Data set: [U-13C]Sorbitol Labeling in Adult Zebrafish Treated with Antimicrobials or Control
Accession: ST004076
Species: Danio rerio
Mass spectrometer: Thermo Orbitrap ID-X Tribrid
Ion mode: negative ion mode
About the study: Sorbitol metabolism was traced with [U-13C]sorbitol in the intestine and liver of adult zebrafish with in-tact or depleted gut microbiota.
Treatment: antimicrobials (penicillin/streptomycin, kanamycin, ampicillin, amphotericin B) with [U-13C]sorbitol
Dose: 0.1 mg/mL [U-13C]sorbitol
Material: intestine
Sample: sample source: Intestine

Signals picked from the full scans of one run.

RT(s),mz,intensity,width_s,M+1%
281,142.999,1.0e4,7,-
281,117.056,3.7e3,13,-
281,147.031,3.5e3,4,-
282,177.096,1.0e4,10,-
282,208.987,4.0e3,6,-
282,129.020,7.8e4,5,-
282,112.052,6.2e3,4,-
282,263.043,4.4e3,13,-
283,165.020,2.3e4,2,-
283,94.981,5.1e3,5,-
283,141.021,4.4e3,9,-
284,173.011,6.4e3,8,-
284,280.067,4.0e3,11,-
285,187.042,1.9e4,3,-
285,263.041,6.6e3,14,-
285,206.103,4.8e3,7,16
285,89.020,5.3e3,3,-
285,143.000,3.6e3,9,-
287,281.052,2.6e4,12,-
287,171.027,1.3e4,18,6
287,384.153,6.1e3,9,-
288,135.031,9.9e3,5,-
288,267.066,9.7e3,5,-
288,267.062,4.9e3,6,-
288,349.077,3.9e3,13,-
288,267.081,1.1e4,9,-
289,268.074,7.5e3,7,-
290,357.106,6.1e4,7,9
290,179.058,6.8e3,6,10
290,186.047,5.1e3,11,-
290,273.020,3.6e3,14,-
290,87.009,1.6e4,18,-
290,135.031,1.3e4,5,-
290,268.071,1.2e4,8,-
290,330.069,9.1e3,12,8
290,143.036,7.5e3,11,-
290,303.050,7.4e3,11,18
290,201.040,6.7e3,15,-
290,498.359,6.7e3,9,-
290,283.266,4.7e3,4,-
291,535.155,1.1e4,8,29
291,186.045,7.6e3,14,-
291,303.053,5.3e3,6,25
291,379.088,3.9e3,14,20
291,179.056,8.5e3,11,-
291,164.073,6.5e3,5,-
292,187.042,5.1e4,12,3
292,201.038,9.5e3,14,-
292,89.051,7.6e3,6,-
292,89.033,6.3e3,3,-
292,89.040,4.6e3,8,-
293,88.998,7.1e3,5,-
293,89.009,6.1e3,5,-
293,89.039,4.3e3,4,-
293,89.020,7.4e3,7,-
293,89.009,4.5e3,8,-
294,112.986,1.1e5,2,-
294,182.990,1.2e4,7,-
294,171.029,7.9e3,18,-
294,255.021,3.5e3,33,-
297,129.019,6.7e3,5,-
297,160.063,6.0e3,2,-
298,158.118,4.0e3,10,-
299,182.989,2.9e4,6,4
299,147.045,1.2e4,2,-
299,129.019,7.8e3,10,-
299,177.040,7.5e3,11,-
300,228.995,8.7e3,14,-
300,130.051,4.5e3,4,-
300,145.014,1.1e4,11,-
302,145.015,5.1e3,11,-
302,127.003,4.2e3,8,-
302,164.075,2.3e4,11,-
302,164.074,2.1e4,11,-
303,99.009,7.4e3,5,-
304,160.062,9.6e4,7,-
304,147.045,2.8e4,8,-
305,212.090,1.0e4,11,-
305,99.009,7.3e3,5,-
305,68.996,4.1e3,8,-
305,246.077,3.7e3,7,-
306,212.092,5.4e3,13,-
306,164.068,6.8e3,2,-
306,246.074,4.4e3,13,-
307,226.075,6.5e3,12,-
307,120.038,4.5e3,5,-
307,134.865,4.0e3,20,-
308,129.019,7.3e3,14,15
308,88.041,3.8e3,7,-
308,146.966,1.3e5,11,-
308,132.868,1.1e4,25,-
308,199.040,5.5e3,4,-
308,151.041,5.2e3,2,-
309,256.059,1.7e4,10,-
309,284.082,6.3e3,16,-
309,258.056,4.5e3,13,-
309,187.025,3.8e3,9,-
310,162.984,5.8e3,20,-
310,100.040,3.6e3,8,-
311,151.040,1.5e4,7,-
311,114.937,1.1e4,5,-
311,116.928,3.8e3,11,-
311,280.104,9.7e3,13,-
311,220.082,9.3e3,10,-
311,141.021,4.2e3,5,-
311,163.025,3.8e3,23,-
311,130.084,3.7e3,5,-
312,134.895,9.9e3,14,-
312,99.009,7.3e3,13,-
312,78.959,5.1e3,3,-
313,101.024,1.5e4,20,-
313,199.044,7.6e3,4,-
313,134.866,6.3e3,24,-
313,147.045,5.9e3,5,-
314,220.084,4.8e3,10,15
314,125.899,3.6e3,27,-
314,125.001,5.6e3,7,-
314,147.030,5.0e3,19,-
314,119.033,4.5e3,6,-
315,531.300,5.5e3,2,-
315,78.959,9.3e3,5,-
315,399.083,7.4e3,5,-
315,284.015,7.1e3,10,-
315,391.065,6.7e3,7,17
315,420.128,6.1e3,5,-
315,281.041,5.3e3,9,-
318,149.046,9.1e4,7,2
318,187.109,4.8e3,11,-
318,217.003,2.5e4,11,-
318,201.025,4.2e3,13,-
319,152.002,6.8e3,6,-
320,120.038,1.7e4,4,-
320,217.083,5.2e3,5,-
320,301.057,7.1e4,4,7
320,147.066,4.2e3,6,-
320,137.024,3.6e3,8,-
321,125.900,2.1e4,27,-
321,116.035,2.0e4,5,4
321,189.077,2.0e4,7,-
322,189.078,6.8e3,7,-
322,133.050,4.9e3,6,-
323,155.010,8.8e3,5,-
323,74.025,4.5e3,6,-
323,127.077,8.0e4,5,3
323,111.020,6.5e3,12,-
323,256.044,4.5e3,5,-
324,145.014,6.8e3,5,-
324,226.075,4.1e3,9,-
325,129.020,3.4e4,5,2
325,121.031,2.6e4,4,-
325,171.072,4.9e3,5,-
325,120.037,4.0e3,3,-
326,191.020,8.4e4,4,2
326,99.009,4.4e3,2,-
326,173.082,3.6e3,5,-
327,145.051,3.8e4,5,3
327,118.993,5.4e3,15,-
327,209.969,5.0e3,8,-
327,83.025,3.8e3,4,-
328,147.030,4.4e3,3,-
328,125.995,3.9e3,8,-
328,130.092,3.9e3,8,-
329,254.982,8.0e4,4,4
329,302.099,2.6e4,9,9
329,105.018,7.7e3,2,-
329,79.957,3.9e3,10,-
329,151.043,3.7e3,9,-
330,181.036,5.0e3,10,-
330,247.093,4.0e3,10,-
331,144.030,2.1e4,10,-
331,129.039,1.0e4,8,-
331,126.020,8.7e3,9,-
332,147.030,6.6e3,7,-
332,226.998,3.8e3,4,-
332,328.045,1.2e4,7,-
332,181.037,4.8e3,6,-
332,128.038,4.8e3,8,-
332,175.024,4.4e3,10,-
333,117.019,1.4e4,6,-
333,151.045,7.5e3,4,-
333,146.025,7.0e3,54,-
335,94.981,7.0e4,33,-
335,133.015,1.0e4,6,-
335,165.038,4.9e3,7,-
336,187.098,8.9e4,5,2
336,114.936,1.8e4,13,-
336,138.987,6.4e3,27,-
336,188.100,3.7e3,8,-
337,147.030,6.4e3,4,-
338,322.114,1.9e4,8,11
338,150.046,3.8e3,4,-
339,102.056,1.0e4,15,-
339,165.038,5.6e3,8,-
339,160.061,4.4e3,12,-
339,168.013,3.8e3,22,-
341,270.101,1.4e4,38,-
341,256.236,4.5e3,46,-
341,179.056,3.3e4,8,5
341,151.061,3.0e4,7,-
341,157.123,2.6e4,88,-
341,120.035,2.4e4,19,-
341,307.112,1.4e4,6,14
341,187.108,6.4e3,11,-
341,169.098,4.3e3,39,-
342,105.017,7.2e4,15,-
342,75.009,2.3e4,9,-
342,189.040,1.4e4,10,8
342,160.935,6.0e3,22,-
342,166.054,3.7e3,13,-
342,140.994,3.7e3,18,-
342,146.046,1.3e5,7,3
343,103.040,3.0e4,4,-
343,165.038,6.2e3,6,-
343,76.970,5.5e3,24,-
344,120.038,2.1e4,26,-
344,101.061,8.3e3,46,-
344,104.021,2.0e4,14,-
344,74.025,4.2e3,11,-
345,151.061,1.9e4,5,6
345,202.119,1.0e4,10,-
345,99.009,4.0e3,17,-
345,88.004,3.6e3,5,-
345,182.989,9.2e4,40,-
345,123.902,8.1e4,60,-
345,114.936,2.4e4,8,-
346,112.052,1.4e4,76,-
346,87.045,3.7e3,27,-
347,73.030,5.4e4,44,-
347,125.900,2.6e4,32,-
347,259.068,4.4e3,8,-
348,141.019,7.2e3,16,-
348,156.998,4.4e3,39,-
349,243.009,6.6e3,48,-
349,143.108,6.0e3,18,-
349,531.300,4.3e3,6,-
349,121.031,1.3e5,8,-
349,68.996,2.8e4,11,-
349,99.020,5.4e3,57,-
349,116.929,5.2e3,7,-
350,96.970,1.4e4,27,-
350,264.145,6.4e3,7,21
350,149.047,6.4e3,2,-
350,255.233,3.1e4,47,-
350,156.001,6.7e3,44,-
350,88.004,5.1e3,31,-
350,204.124,3.7e3,7,-
351,174.956,1.9e4,27,-
351,147.030,7.6e3,10,-
351,134.866,4.6e3,18,-
352,131.035,9.3e3,20,-
352,182.989,9.1e4,37,-
352,75.009,7.1e3,5,-
352,87.003,4.5e3,20,-
353,148.062,1.5e4,5,6
353,215.082,1.1e4,8,13
353,180.030,6.6e3,81,-
355,173.009,5.3e3,14,-
355,116.928,5.0e3,38,-
355,147.030,9.6e3,7,-
355,134.894,5.5e3,7,-
355,270.946,3.6e3,13,-
356,230.046,6.3e3,11,-
356,283.078,5.4e3,8,-
356,243.011,4.8e3,5,-
358,148.048,7.2e3,7,-
358,118.993,4.1e3,4,-
359,130.087,4.8e4,48,-
359,99.009,3.5e3,8,-
361,114.936,1.7e4,10,-
361,146.082,1.0e4,8,-
361,101.025,7.0e3,4,-
361,253.093,6.4e3,10,11
361,113.000,4.6e3,4,-
362,158.061,8.2e3,11,-
364,78.919,6.5e4,13,-
364,114.936,1.9e4,6,-
365,214.065,7.3e3,9,-
366,171.066,6.0e3,21,11
367,78.919,7.1e4,4,-
368,80.917,7.7e4,2,-
370,115.059,5.7e4,7,3
370,196.059,7.2e3,10,-
370,157.036,6.6e3,8,-
370,87.009,4.4e3,5,-
370,75.009,4.4e3,7,-
370,243.011,3.8e3,7,-
371,80.917,9.6e4,4,-
371,121.031,5.4e4,4,-
371,88.041,4.3e3,11,-
373,78.919,9.5e4,5,-
373,117.075,7.3e4,3,-
373,101.025,5.6e3,4,-
373,120.035,5.7e3,23,-
374,80.917,1.1e5,10,-
375,128.035,3.4e4,10,4
376,114.054,4.4e3,4,-
377,117.075,1.1e5,8,-
377,198.074,8.3e3,12,-
377,142.917,5.3e3,16,-
377,121.031,4.7e4,13,2
378,147.030,4.4e3,3,-
379,78.919,8.8e4,5,-
379,345.080,4.5e3,11,-
379,364.088,4.1e3,10,-
379,318.061,3.6e3,7,-
380,116.076,5.6e3,7,-
381,169.849,1.6e4,23,-
381,167.851,1.1e4,28,-
381,117.020,5.4e3,5,-
382,171.847,3.8e3,32,-
383,141.020,1.2e4,14,-
383,178.815,5.9e3,39,-
383,176.817,4.3e3,41,-
384,144.066,4.8e3,13,-
385,78.919,6.6e4,7,-
385,307.112,9.2e3,23,-
385,88.041,4.9e3,2,-
385,96.970,4.6e3,6,-
386,80.917,5.7e4,4,-
386,281.050,3.6e3,8,-
386,221.066,1.4e4,15,-
386,322.114,4.1e3,12,-
386,129.019,3.6e3,33,-
387,162.982,2.6e4,61,-
387,127.015,4.6e3,49,-
388,283.078,1.5e4,10,-
388,256.059,3.9e3,8,-
388,259.068,4.3e3,11,15
389,73.029,4.0e4,10,-
389,217.003,4.2e4,48,-
389,118.993,8.5e3,19,-
390,189.040,6.0e3,16,-
391,68.996,3.3e4,18,-
391,162.982,2.7e4,36,-
391,201.025,6.5e3,116,-
391,182.989,8.9e4,9,-
391,115.040,4.9e3,39,-
392,146.966,1.3e5,3,-
392,146.046,2.4e4,11,5
392,114.936,2.3e4,18,-
392,156.991,1.7e4,48,-
392,248.150,1.4e4,11,11
392,129.056,5.7e3,27,-
394,83.025,1.3e4,25,-
394,119.947,5.9e3,11,-
395,99.008,4.0e3,8,-
395,82.041,3.6e3,18,-
396,121.029,5.2e3,31,-
397,125.900,3.6e4,12,-
397,120.038,2.3e4,11,-
397,202.079,7.2e3,35,-
397,157.123,2.3e4,7,-
399,75.009,7.6e3,29,-
399,112.999,6.5e3,12,-
399,149.944,3.6e3,27,-
399,114.936,2.2e4,10,-
399,147.946,7.0e3,83,-
402,247.037,4.3e3,10,-
403,250.088,9.2e4,8,-
403,225.065,1.6e4,10,-
403,223.069,9.4e4,8,-
403,247.113,1.5e4,8,-
403,383.177,1.1e4,7,-
403,112.052,4.5e3,3,-
404,146.082,5.8e4,9,3
405,125.900,2.9e4,10,-
405,186.088,1.3e4,8,-
405,138.023,1.2e4,7,-
405,179.056,1.0e4,12,-
405,221.122,6.1e3,12,-
405,189.096,3.6e3,7,-
406,178.037,1.6e4,13,5
406,119.037,9.9e3,33,-
406,120.038,1.2e4,4,-
406,181.071,6.5e3,18,-
407,319.134,1.1e4,10,-
407,187.097,6.1e3,8,-
408,166.038,8.2e3,2,-
408,147.030,4.9e3,5,-
408,105.019,3.9e3,6,-
409,137.035,4.2e3,22,-
409,138.023,6.5e3,3,-
409,83.025,5.5e3,4,-
409,105.019,5.0e3,9,-
411,125.900,3.0e4,4,-
411,78.919,8.4e3,6,-
411,112.987,5.1e3,14,-
411,117.020,4.4e3,2,-
412,80.917,7.8e3,15,-
414,125.900,3.1e4,2,-
414,218.139,4.3e3,11,-
414,252.073,7.3e3,10,15
414,101.025,7.2e3,6,-
415,120.038,1.3e4,9,-
417,125.900,3.4e4,2,-
417,204.124,6.7e3,8,-
417,121.032,5.6e3,8,-
417,216.012,4.7e3,10,-
417,483.184,4.0e3,9,28
420,121.031,6.7e3,13,-
